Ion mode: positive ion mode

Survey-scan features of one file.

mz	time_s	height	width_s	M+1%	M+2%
524.524	909	2.8e1	5	-	-
498.500	909	1.9e1	7	-	-
103.960	909	1.7e1	10	-	-
619.595	909	1.4e1	4	-	-
167.988	909	1.2e1	9	-	-
718.700	909	7.1e0	5	-	-
141.958	909	3.9e1	5	-	-
539.201	909	2.5e1	8	-	-
113.964	909	2.2e1	6	-	-
313.910	909	1.7e1	5	-	-
484.498	909	1.4e1	4	-	-
544.489	909	1.4e1	4	-	-
125.971	909	1.3e1	3	-	-
302.988	909	1.0e1	4	-	-
158.985	909	9.1e0	4	-	-
120.535	909	7.2e0	5	-	-
111.457	909	7.1e0	3	-	-
632.615	910	2.7e1	11	-	-
256.920	910	2.6e1	3	-	-
496.490	910	2.4e1	5	-	-
624.636	910	2.3e1	5	-	-
480.464	910	1.8e1	3	-	-
555.568	910	1.3e1	3	-	-
510.501	910	3.0e1	5	-	-
560.524	910	2.4e1	7	-	-
607.598	910	1.9e1	7	-	-
527.539	910	1.0e1	4	-	-
552.548	911	3.4e1	10	-	-
565.559	911	2.3e1	3	-	-
586.540	911	1.9e1	6	-	-
101.968	911	1.7e1	4	-	-
356.825	911	1.1e1	3	-	-
634.621	911	2.9e1	3	-	-
526.543	911	2.6e1	6	-	-
117.963	911	2.6e1	20	-	-
540.547	911	2.2e1	4	-	-
568.590	911	2.1e1	6	-	-
492.456	911	1.5e1	5	-	-
718.715	912	8.4e0	3	-	-
648.658	912	3.0e1	5	-	-
541.213	912	3.0e1	7	-	-
286.915	912	2.4e1	8	-	-
484.488	912	1.8e1	9	-	-
449.270	912	1.2e1	5	-	-
594.592	913	3.8e1	4	-	-
606.603	913	3.6e1	7	-	-
114.019	913	2.5e1	21	-	-
676.672	913	1.9e1	5	-	-
652.672	913	1.7e1	6	-	-
592.582	913	3.4e1	6	56	-
314.285	913	3.0e1	4	-	-
590.565	913	2.8e1	8	-	-
453.786	913	2.4e1	15	-	-
581.588	913	1.6e1	4	-	-
156.985	913	1.3e1	6	-	-
576.548	914	3.5e1	9	-	-
138.980	914	3.5e1	27	-	-
111.876	914	1.3e1	3	-	-
142.990	914	3.6e1	14	-	-
621.625	914	1.6e1	4	-	-
508.258	914	1.1e1	4	-	-
579.579	915	1.8e1	5	-	-
628.572	915	1.8e1	3	-	-
658.623	915	1.8e1	3	-	-
561.511	915	1.7e1	8	-	-
101.965	915	1.5e1	10	-	-
223.991	915	4.7e1	9	-	-
548.527	915	4.3e1	7	-	-
553.558	915	2.2e1	5	-	-
113.520	915	1.8e1	10	-	-
583.596	915	1.8e1	10	-	-
628.472	915	7.1e0	3	-	-
628.584	916	1.9e1	6	-	-
103.956	916	1.6e1	11	-	-
597.610	916	1.4e1	4	-	-
657.615	916	9.8e0	3	-	-
674.659	916	2.7e1	4	-	-
470.480	916	1.4e1	6	-	-
458.781	916	1.3e1	5	-	-
559.505	916	1.2e1	4	-	-
486.506	916	1.1e1	6	-	-
111.279	916	8.1e0	4	-	-
588.561	917	3.3e1	4	-	-
616.586	917	2.5e1	4	-	-
113.967	917	1.9e1	6	-	-
156.994	917	1.9e1	12	-	-
102.512	917	1.6e1	4	-	-
215.890	917	1.2e1	11	-	-
541.214	917	3.7e1	11	-	-
480.461	917	2.0e1	7	-	-
149.025	917	1.1e1	6	-	-
619.597	918	2.5e1	5	-	-
146.986	918	2.3e1	5	-	-
136.025	918	2.1e1	7	-	-
157.090	918	8.2e0	4	-	-
284.914	918	4.5e1	11	-	-
602.571	918	3.4e1	6	-	-
593.270	918	2.7e1	5	-	-
589.553	918	2.4e1	5	-	-
553.549	918	2.0e1	3	-	-
109.521	918	1.2e1	8	-	-
928.231	918	1.1e1	4	-	-
491.441	918	8.1e0	5	-	-
101.011	919	4.2e1	38	-	-
622.634	919	3.9e1	5	-	-
510.507	919	3.5e1	7	-	-
539.527	919	2.8e1	5	-	-
644.616	919	2.2e1	9	-	-
541.563	919	1.2e1	14	-	-
593.285	919	3.1e1	3	-	-
648.645	919	2.8e1	4	-	-
660.632	919	2.6e1	3	-	-
596.615	919	2.5e1	2	-	-
551.534	919	2.3e1	5	-	-
492.460	919	1.9e1	10	-	-
313.915	919	1.7e1	4	-	-
548.517	920	3.8e1	14	-	-
600.574	920	2.0e1	3	-	-
614.589	920	1.9e1	5	-	-
223.996	920	4.2e1	5	-	-
607.610	920	2.7e1	7	-	-
549.531	920	2.5e1	4	-	-
103.957	920	1.8e1	3	-	-
561.527	920	1.8e1	10	-	-
635.631	920	1.6e1	6	-	-
185.992	920	1.2e1	6	-	-
580.587	921	4.2e1	9	-	-
594.605	921	4.0e1	9	-	-
619.614	921	1.9e1	4	-	-
552.551	921	4.7e1	13	-	-
571.460	921	7.1e0	3	-	-
578.569	922	4.6e1	4	-	-
620.615	922	3.6e1	11	-	-
595.584	922	1.9e1	4	-	-
575.534	922	1.8e1	2	-	-
645.622	922	1.6e1	5	-	-
494.802	922	1.5e1	3	-	-
302.899	922	1.5e1	4	-	-
730.736	922	1.2e1	8	-	-
167.987	922	1.0e1	5	-	-
535.501	922	2.3e1	5	-	-
670.648	922	1.7e1	5	-	-
611.637	922	1.5e1	4	-	-
102.132	922	1.4e1	3	-	-
246.900	922	1.3e1	4	-	-
522.501	923	4.2e1	12	-	-
508.493	923	3.7e1	7	-	-
563.538	923	1.7e1	5	-	-
927.248	923	1.5e1	4	-	-
478.445	923	1.5e1	4	-	-
113.520	923	1.5e1	5	-	-
566.568	923	4.5e1	5	-	-
534.506	923	3.4e1	11	-	-
604.592	923	2.8e1	5	-	-
338.345	923	2.7e1	4	-	-
165.996	923	2.7e1	2	-	-
637.644	923	2.1e1	5	-	-
524.530	924	4.1e1	4	-	-
634.636	924	3.3e1	4	-	-
519.469	924	1.2e1	4	-	-
136.024	924	2.9e1	12	-	-
485.287	924	2.3e1	10	-	-
616.596	925	4.2e1	5	-	-
608.610	925	3.6e1	9	-	-
591.570	925	2.3e1	9	-	-
113.961	925	1.6e1	7	-	-
626.622	925	1.5e1	4	-	-
468.453	925	1.3e1	5	-	-
691.716	925	1.0e1	5	-	-
578.564	925	4.1e1	3	-	-
540.547	925	3.6e1	10	-	-
528.549	925	1.6e1	4	-	-
521.491	925	1.5e1	5	-	-
530.473	925	1.3e1	6	-	-
646.637	926	4.3e1	3	57	-
551.546	926	3.1e1	7	-	-
661.645	926	2.2e1	5	-	-
506.477	926	1.9e1	4	-	-
542.207	926	1.7e1	6	-	-
484.487	926	1.7e1	3	-	-
101.967	926	1.4e1	3	-	-
654.686	926	9.1e0	4	-	-
223.992	926	4.2e1	5	-	-
618.596	926	3.8e1	6	-	-
664.669	926	2.8e1	10	-	-
672.638	926	2.6e1	6	-	-
553.559	926	2.6e1	8	-	-
605.588	927	2.9e1	6	-	-
541.548	927	1.7e1	4	-	-
569.599	927	1.7e1	5	-	-
544.481	927	1.2e1	4	-	-
245.886	927	4.4e1	7	-	-
496.490	927	3.1e1	14	-	-
146.982	927	3.1e1	9	-	-
602.567	927	2.7e1	4	-	-
535.507	927	2.6e1	6	-	-
183.967	927	1.4e1	4	-	-
543.202	927	1.2e1	5	-	-
588.549	928	3.1e1	4	-	-
572.531	928	1.9e1	5	-	-
149.028	928	1.3e1	4	-	-
928.237	928	1.0e1	3	-	-
662.662	928	3.7e1	13	-	-
582.597	928	3.5e1	8	-	-
551.533	928	3.0e1	4	-	-
520.487	928	2.7e1	7	-	-
547.513	928	1.9e1	8	-	-
617.593	928	1.6e1	4	-	-
114.014	928	1.6e1	4	-	-
691.686	928	1.5e1	8	-	-
167.988	928	1.2e1	4	-	-
620.613	929	4.1e1	3	-	-
522.501	929	3.9e1	6	-	-
565.568	929	2.1e1	4	-	-
101.969	929	1.4e1	4	-	-
570.465	929	1.3e1	5	-	-
113.515	929	1.2e1	3	-	-
730.721	929	1.2e1	5	-	-
186.983	929	4.6e1	11	-	-
576.553	929	4.6e1	18	-	-
525.521	929	2.4e1	19	-	-
103.963	929	2.1e1	3	-	-
507.487	929	1.2e1	7	-	-
284.917	930	3.9e1	7	-	-
146.985	930	3.6e1	9	-	-
616.583	930	2.9e1	3	-	-
539.538	931	2.6e1	6	-	-
577.543	931	2.6e1	6	-	-
467.288	931	1.8e1	8	-	-
665.685	931	1.6e1	4	-	-
274.898	931	9.7e0	4	-	-
125.970	931	8.3e0	3	-	-
560.517	931	3.4e1	4	-	-
660.646	931	3.0e1	11	-	-
589.544	931	2.4e1	4	-	-
927.257	931	1.9e1	6	-	-
518.468	931	1.8e1	5	-	-
286.914	931	1.4e1	4	-	-
526.529	932	3.2e1	4	-	-
498.505	932	3.1e1	6	-	-
635.631	932	2.8e1	5	-	-
494.467	932	2.4e1	4	-	-
555.569	932	2.0e1	10	-	-
505.257	932	1.2e1	5	-	-
529.563	932	8.3e0	5	-	-
594.606	932	4.3e1	7	-	-
632.619	932	4.2e1	5	-	-
574.538	932	3.8e1	18	53	-
596.612	932	3.6e1	3	-	-
646.637	932	2.7e1	5	-	-
521.497	932	1.9e1	4	-	-
689.678	932	1.3e1	2	-	-
683.623	932	1.2e1	3	-	-
659.637	932	1.1e1	4	-	-
622.638	933	4.3e1	7	-	-
648.654	933	3.9e1	6	-	-
616.576	933	3.3e1	5	-	-
115.968	933	3.3e1	10	-	-
138.985	933	2.7e1	5	-	-
510.509	933	3.7e1	6	-	-
565.547	933	2.8e1	6	-	-
611.643	933	2.0e1	4	-	-
684.634	933	1.5e1	3	-	-
522.512	934	3.9e1	8	-	-
145.962	934	3.1e1	4	-	-
558.497	934	1.3e1	6	-	-
113.964	934	1.2e1	4	-	-
105.962	934	1.1e1	5	-	-
145.958	934	4.0e1	6	-	-
508.485	934	3.2e1	12	-	-
607.587	934	2.1e1	3	-	-
103.957	934	1.8e1	12	-	-
507.456	934	1.8e1	6	-	-
649.630	934	1.7e1	4	-	-
188.981	934	8.8e0	4	-	-
510.498	935	3.7e1	8	-	-
579.566	935	3.3e1	19	-	-
560.523	935	2.8e1	7	-	-
672.648	935	2.7e1	15	-	-
600.563	935	2.4e1	5	-	-
615.572	935	2.3e1	5	-	-
559.505	935	1.6e1	8	-	-
698.648	935	1.2e1	3	-	-
678.690	935	2.8e1	4	-	-
686.663	935	2.2e1	6	-	-
110.022	935	1.7e1	18	-	-
726.703	935	8.1e0	5	-	-
588.559	936	3.9e1	8	-	-
156.999	936	1.2e1	7	-	-
245.886	936	4.2e1	6	-	-
520.492	936	3.3e1	7	-	-
526.524	936	2.9e1	4	-	-
535.508	936	2.1e1	14	-	-
513.515	936	1.5e1	3	-	-
585.516	936	1.3e1	3	-	-
101.967	936	1.3e1	7	-	-
339.351	937	3.7e1	6	-	-
626.636	937	3.0e1	4	-	-
302.910	937	2.2e1	5	-	-
480.468	937	1.9e1	8	-	-
467.288	937	1.2e1	5	-	-
452.428	937	7.1e0	6	-	-
664.669	937	3.7e1	4	-	-
700.655	937	1.9e1	6	-	-
453.785	937	1.7e1	7	-	-
102.091	937	9.1e0	3	-	-
662.671	938	3.3e1	4	-	-
568.589	938	3.3e1	4	-	-
504.454	938	1.5e1	4	-	-
687.641	938	1.3e1	5	-	-
529.253	938	1.2e1	5	-	-
674.650	938	2.7e1	6	-	-
603.566	938	2.1e1	3	-	-
661.632	938	1.8e1	6	-	-
136.024	939	2.7e1	10	-	-
927.243	939	1.4e1	5	-	-
646.624	939	3.4e1	10	-	-
551.532	939	3.0e1	7	-	-
607.603	939	2.8e1	5	-	-
696.628	939	1.6e1	4	-	-
186.985	940	4.5e1	23	-	-
624.638	940	3.8e1	4	-	-
660.632	940	3.7e1	6	-	-
649.641	940	2.4e1	10	-	-
663.654	940	2.3e1	6	-	-
716.708	940	2.1e1	7	-	-
532.487	940	1.9e1	5	-	-
215.121	940	1.1e1	4	-	-
534.515	940	3.1e1	3	-	-
284.920	940	2.8e1	7	-	-
556.572	940	2.4e1	3	-	-
654.628	940	1.7e1	4	-	-
223.995	941	4.2e1	16	-	-
100.960	941	1.8e1	7	-	-
528.548	941	1.6e1	8	-	-
542.580	941	1.4e1	4	-	-
157.083	941	1.0e1	3	-	-
171.150	941	9.1e0	4	-	-
680.737	941	8.1e0	3	-	-
715.207	941	2.1e1	4	-	-
583.611	941	2.0e1	3	-	-
558.494	941	1.8e1	3	-	-
535.492	941	1.8e1	4	-	-
684.658	941	1.5e1	6	-	-
714.690	941	1.3e1	4	-	-
478.428	941	1.1e1	4	-	-
102.509	941	8.1e0	4	-	-
634.624	942	4.6e1	8	-	-
690.687	942	2.9e1	7	-	-
563.533	942	2.9e1	7	-	-
628.595	942	2.1e1	4	-	-
114.018	942	1.9e1	17	-	-
603.555	942	1.8e1	3	-	-
142.998	942	2.5e1	5	-	-
112.092	942	1.5e1	6	-	-
113.519	942	1.2e1	6	-	-
516.447	942	9.0e0	4	-	-
635.637	943	2.8e1	13	-	-
647.636	943	2.6e1	12	-	-
663.662	943	2.3e1	8	-	-
706.717	943	2.1e1	5	-	-
532.482	943	2.1e1	4	-	-
759.503	943	2.0e1	4	-	-
730.738	943	1.1e1	5	-	-
758.479	943	4.3e1	2	-	-
646.636	943	3.6e1	6	-	-
245.882	943	2.8e1	5	-	-
563.550	943	2.7e1	7	-	-
589.547	943	2.4e1	12	-	-
656.618	943	2.4e1	5	-	-
586.535	943	1.9e1	3	-	-
573.527	943	1.7e1	5	-	-
555.576	943	1.3e1	4	-	-
689.692	943	1.3e1	5	-	-
145.958	944	4.2e1	8	-	-
526.530	944	4.1e1	4	-	-
560.526	944	3.9e1	13	-	-
638.655	944	3.5e1	11	-	-
284.917	944	3.3e1	7	-	-
512.523	944	3.0e1	9	-	-
115.967	944	3.0e1	4	-	-
652.670	944	2.7e1	8	-	-
102.128	944	2.2e1	17	-	-
598.633	944	1.8e1	5	-	-
171.154	944	1.2e1	5	-	-
623.636	944	2.6e1	2	-	-
498.509	944	2.4e1	8	-	-
698.668	944	1.7e1	6	-	-
507.475	945	1.8e1	3	-	-
244.891	945	1.4e1	4	-	-
156.994	945	1.4e1	7	-	-
100.964	945	1.3e1	9	-	-
685.641	945	1.1e1	5	-	-
567.568	945	4.2e1	4	-	-
579.566	945	3.9e1	6	-	-
146.984	945	3.4e1	7	-	-
651.657	945	2.8e1	6	-	-
601.549	945	1.9e1	5	-	-
518.474	945	1.7e1	5	-	-
636.655	946	3.6e1	8	-	-
